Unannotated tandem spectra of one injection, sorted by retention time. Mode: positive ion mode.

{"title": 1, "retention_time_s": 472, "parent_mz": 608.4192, "MZ": [90.9371, 104.9555, 132.9544, 156.9592, 172.9526, 184.8618, 186.9718, 196.9678, 209.9212, 214.9443, 228.9621, 240.9483, 254.9668, 282.2597, 284.7968, 605.4059, 606.3315, 608.4196], "rel_int": [1, 6, 1, 2, 2, 3, 5, 2, 2, 3, 3, 1, 2, 2, 2, 1, 1, 100]}

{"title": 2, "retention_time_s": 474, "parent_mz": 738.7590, "MZ": [186.9710, 228.9615, 268.9816, 467.3041, 519.2595, 554.3680, 612.4094, 723.7432, 723.9981, 724.2473, 724.4954, 724.7468, 724.9994, 725.2477, 735.0082, 735.2529, 735.5023, 735.7561, 736.0022, 736.2497, 736.5029, 738.7570], "rel_int": [4, 4, 4, 4, 3, 4, 3, 3, 18, 38, 26, 21, 7, 5, 12, 42, 40, 32, 17, 4, 4, 100]}

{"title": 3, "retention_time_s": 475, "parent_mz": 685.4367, "MZ": [104.9566, 186.9715, 519.2584, 520.2523, 685.4363], "rel_int": [1, 1, 3, 1, 100]}

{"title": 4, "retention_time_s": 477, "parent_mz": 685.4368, "MZ": [104.9549, 186.9693, 268.9804, 519.2557, 520.2612, 647.3640, 685.4362], "rel_int": [1, 1, 1, 3, 1, 1, 100]}

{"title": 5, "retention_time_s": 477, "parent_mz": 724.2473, "MZ": [685.4363, 686.4390, 687.4426, 703.4453, 709.4866, 709.7376, 709.9816, 724.2472], "rel_int": [100, 43, 8, 2, 3, 4, 3, 73]}

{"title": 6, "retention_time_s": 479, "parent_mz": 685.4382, "MZ": [104.9570, 186.9709, 268.9781, 519.2600, 520.2603, 685.4380], "rel_int": [1, 1, 1, 3, 1, 100]}

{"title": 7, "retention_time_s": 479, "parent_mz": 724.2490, "MZ": [685.4376, 686.4410, 687.4474, 709.4860, 709.7365, 709.9863, 724.2488], "rel_int": [100, 36, 5, 2, 3, 2, 73]}

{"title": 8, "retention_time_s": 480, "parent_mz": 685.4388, "MZ": [172.9542, 186.9706, 519.2582, 520.2656, 683.4329, 685.4382], "rel_int": [1, 1, 2, 1, 1, 100]}

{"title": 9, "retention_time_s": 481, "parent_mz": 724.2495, "MZ": [685.4384, 686.4411, 687.4451, 709.7375, 724.2484], "rel_int": [100, 39, 8, 2, 72]}

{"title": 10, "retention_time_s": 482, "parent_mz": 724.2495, "MZ": [685.4386, 686.4424, 687.4467, 709.7443, 724.2491], "rel_int": [100, 37, 8, 3, 79]}

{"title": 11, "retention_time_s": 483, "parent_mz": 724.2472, "MZ": [496.3275, 685.4370, 686.4410, 687.4440, 709.7366, 724.2466], "rel_int": [2, 100, 39, 6, 3, 81]}

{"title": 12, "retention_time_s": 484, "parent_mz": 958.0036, "MZ": [214.9472, 228.9604, 240.9523, 254.9632, 268.9800, 278.9810, 409.7566, 438.2785, 447.2920, 467.3047, 525.3521, 525.8610, 553.3638, 554.3783, 583.3999, 583.9019, 612.4159, 938.3111, 938.6465, 938.9929, 939.3088, 958.0016], "rel_int": [7, 5, 5, 4, 8, 5, 5, 7, 4, 6, 11, 5, 5, 13, 8, 6, 9, 6, 5, 5, 4, 100]}

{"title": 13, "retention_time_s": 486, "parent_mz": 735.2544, "MZ": [104.9544, 186.9698, 254.9645, 268.9834, 409.2602, 415.9366, 435.2870, 473.9725, 496.3259, 525.3422, 554.3655, 554.8701, 583.3928, 612.4114, 641.9352, 670.4552, 723.9965, 724.2437, 724.4937, 731.7458, 733.2905, 735.2523], "rel_int": [11, 11, 6, 13, 7, 9, 8, 8, 8, 15, 7, 6, 6, 6, 7, 8, 14, 12, 9, 11, 8, 100]}

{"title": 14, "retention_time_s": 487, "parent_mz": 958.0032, "MZ": [157.0937, 228.9612, 247.8100, 254.9589, 268.9837, 389.2379, 409.2592, 438.2779, 495.3110, 496.3322, 496.8272, 525.3442, 554.3671, 583.8944, 670.4535, 786.5286, 907.2072, 911.6380, 938.3259, 938.6487, 939.3215, 958.0022], "rel_int": [4, 4, 4, 5, 4, 4, 7, 7, 4, 6, 4, 7, 7, 6, 4, 6, 4, 4, 6, 6, 8, 100]}

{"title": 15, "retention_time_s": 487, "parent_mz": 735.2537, "MZ": [87.0024, 186.0984, 186.9706, 254.9658, 268.9799, 323.1465, 380.2365, 438.7822, 467.3069, 473.9794, 496.3145, 525.8630, 585.4527, 641.4304, 699.4763, 723.9971, 724.2467, 724.4958, 728.4943, 733.2946, 733.4995, 735.2505], "rel_int": [6, 6, 8, 8, 9, 5, 10, 11, 9, 8, 7, 7, 6, 9, 7, 13, 17, 14, 5, 10, 8, 100]}

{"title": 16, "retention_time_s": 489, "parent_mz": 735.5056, "MZ": [74.0543, 157.0967, 186.9686, 268.9822, 409.2550, 438.2849, 473.9760, 496.3166, 525.3472, 554.3573, 583.3918, 612.4052, 612.9176, 641.4281, 670.4505, 679.4622, 723.9952, 724.2425, 724.4996, 731.9911, 733.2897, 735.5065], "rel_int": [6, 6, 10, 6, 9, 5, 6, 5, 8, 8, 5, 6, 12, 6, 5, 6, 17, 20, 12, 6, 8, 100]}

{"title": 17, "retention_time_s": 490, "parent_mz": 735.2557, "MZ": [157.0909, 176.0398, 186.9714, 228.9645, 235.9682, 254.9617, 268.9809, 380.2344, 438.2859, 467.3131, 473.9664, 496.3218, 525.3566, 583.3835, 641.4338, 723.9983, 724.2469, 724.5032, 731.4883, 731.7396, 733.4874, 735.2589], "rel_int": [4, 4, 11, 5, 4, 10, 5, 4, 5, 4, 6, 8, 5, 4, 5, 17, 19, 9, 6, 5, 8, 100]}

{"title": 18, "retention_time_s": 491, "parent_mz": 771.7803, "MZ": [186.9721, 685.4342, 686.4423, 687.4476, 688.4523, 723.9992, 724.2507, 724.4972, 724.7524, 725.0071, 735.2572, 738.4973, 738.7560, 739.0118, 749.5212, 749.7750, 750.0138, 753.0242, 753.2708, 753.5317, 753.7712, 771.7824], "rel_int": [15, 16, 100, 31, 8, 30, 35, 53, 32, 14, 9, 9, 15, 10, 8, 7, 7, 12, 10, 7, 6, 47]}

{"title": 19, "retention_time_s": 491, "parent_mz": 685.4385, "MZ": [519.2610, 685.4380], "rel_int": [1, 100]}

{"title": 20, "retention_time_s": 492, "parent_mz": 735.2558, "MZ": [186.9714, 254.9630, 268.9820, 435.2809, 438.7832, 467.3035, 467.7978, 473.9749, 513.0040, 519.2535, 525.3504, 554.3723, 583.3916, 641.4301, 699.4797, 723.9920, 724.2485, 724.5036, 731.7502, 733.0971, 733.4908, 735.2556], "rel_int": [7, 6, 8, 6, 7, 6, 6, 6, 6, 7, 6, 8, 8, 6, 7, 15, 10, 7, 6, 6, 6, 100]}

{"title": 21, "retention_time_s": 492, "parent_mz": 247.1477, "MZ": [107.0251, 124.0532, 125.0582, 148.0560, 162.9720, 166.9788], "rel_int": [14, 100, 7, 37, 5, 7]}

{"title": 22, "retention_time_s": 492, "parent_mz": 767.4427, "MZ": [102.0905, 104.9548, 186.9705, 685.4388, 686.4394, 687.4457, 723.9947, 724.2487, 724.4991, 724.7476, 724.9951, 749.5116, 750.0165, 764.0169, 764.2702, 764.5261, 764.7761], "rel_int": [8, 2, 3, 100, 54, 11, 13, 17, 14, 11, 3, 3, 2, 2, 5, 3, 3]}

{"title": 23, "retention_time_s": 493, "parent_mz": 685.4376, "MZ": [685.4371], "rel_int": [100]}

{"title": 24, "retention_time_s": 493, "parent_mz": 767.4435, "MZ": [101.0340, 102.0901, 104.9555, 685.4368, 686.4409, 687.4432, 688.4423, 724.0000, 724.2476, 724.4962, 724.7476, 724.9968, 749.7571, 764.2704, 764.5254, 764.7838], "rel_int": [2, 12, 3, 100, 52, 11, 3, 7, 11, 10, 6, 4, 2, 3, 3, 2]}

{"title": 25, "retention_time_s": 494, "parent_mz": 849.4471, "MZ": [104.9560, 186.9717, 685.4382, 686.4406, 687.4426], "rel_int": [3, 4, 100, 48, 11]}

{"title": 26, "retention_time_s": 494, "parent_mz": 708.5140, "MZ": [104.9558, 186.9714, 196.9677, 228.9622, 383.1346, 439.1966, 440.1963, 495.2614, 496.2668, 497.2676, 505.3306, 551.3264, 552.3297, 553.3335, 559.5171, 607.3896, 608.3926, 609.4023, 663.4539, 664.4613, 665.4686, 705.3817], "rel_int": [5, 5, 4, 4, 4, 14, 7, 91, 31, 5, 4, 100, 58, 8, 3, 75, 45, 9, 57, 26, 6, 3]}

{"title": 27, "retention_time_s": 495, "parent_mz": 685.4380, "MZ": [685.4376], "rel_int": [100]}

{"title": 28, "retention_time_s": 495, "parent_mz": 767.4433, "MZ": [102.0899, 685.4371, 686.4412, 687.4429, 723.9966, 724.2479, 724.4998, 724.7469], "rel_int": [7, 100, 51, 12, 3, 5, 6, 3]}

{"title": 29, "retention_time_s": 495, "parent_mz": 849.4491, "MZ": [104.9555, 186.9698, 685.4383, 686.4412, 687.4459], "rel_int": [3, 4, 100, 52, 13]}

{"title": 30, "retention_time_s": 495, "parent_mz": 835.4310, "MZ": [173.0520, 685.4382, 686.4401, 687.4453, 688.4399], "rel_int": [2, 100, 53, 12, 2]}

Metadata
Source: Paenibacillus
Instrument: impact HD
Study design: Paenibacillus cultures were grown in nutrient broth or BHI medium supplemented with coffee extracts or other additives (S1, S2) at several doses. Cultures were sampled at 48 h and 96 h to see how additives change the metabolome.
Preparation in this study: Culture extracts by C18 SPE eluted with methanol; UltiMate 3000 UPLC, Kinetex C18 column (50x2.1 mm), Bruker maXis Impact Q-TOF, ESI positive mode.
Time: 96 h
Material: bacterial culture extract
Medium: BHI
Dataset: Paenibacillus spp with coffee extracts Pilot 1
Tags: Paenibacillus, Coffee
